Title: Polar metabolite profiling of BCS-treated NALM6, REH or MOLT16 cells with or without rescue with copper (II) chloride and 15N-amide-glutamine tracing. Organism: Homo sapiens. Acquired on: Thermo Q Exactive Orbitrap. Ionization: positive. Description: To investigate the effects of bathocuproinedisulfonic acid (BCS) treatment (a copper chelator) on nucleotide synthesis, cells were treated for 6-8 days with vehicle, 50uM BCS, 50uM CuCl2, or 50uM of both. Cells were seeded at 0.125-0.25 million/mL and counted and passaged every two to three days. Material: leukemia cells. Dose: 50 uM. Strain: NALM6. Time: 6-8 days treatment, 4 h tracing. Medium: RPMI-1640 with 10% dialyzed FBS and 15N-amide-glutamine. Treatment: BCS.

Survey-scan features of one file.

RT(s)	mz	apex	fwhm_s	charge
323	144.982	9.7e5	19	-
326	86.096	3.8e6	20	-
326	222.097	3.2e6	6	-
326	73.076	2.2e6	6	-
326	97.076	2.0e6	6	-
326	101.071	1.7e6	6	-
326	98.071	1.4e6	6	-
326	185.092	1.2e6	6	-
326	83.060	1.2e6	179	-
326	113.071	1.2e6	6	-
326	140.082	6.9e5	6	-
327	192.087	3.1e6	39	-
337	255.043	2.1e6	4	-
337	144.982	1.0e6	7	-
339	127.061	1.2e6	15	1
340	414.004	1.4e8	78	1
340	810.976	9.9e6	77	1
340	124.087	3.4e6	6	-
340	378.967	2.0e6	77	1
343	353.115	6.7e5	16	1
345	124.087	4.6e6	17	1
345	89.997	1.3e6	13	-
345	144.982	1.2e6	29	1
345	158.045	7.0e5	25	1
346	98.071	7.0e5	9	-
346	271.037	6.7e5	20	1
349	139.119	1.3e7	10	1
349	255.043	2.3e6	6	1
349	241.027	7.7e5	6	-
350	364.988	3.0e6	36	1
350	351.009	1.8e6	50	-
350	301.047	9.6e5	20	1
350	185.092	8.4e5	10	1
350	367.003	8.3e5	28	1
350	166.086	7.7e5	28	-
352	92.110	3.2e6	10	-
353	132.102	3.0e7	22	1
353	86.096	7.9e6	13	1
353	118.086	6.4e6	20	1
355	263.075	1.7e6	35	1
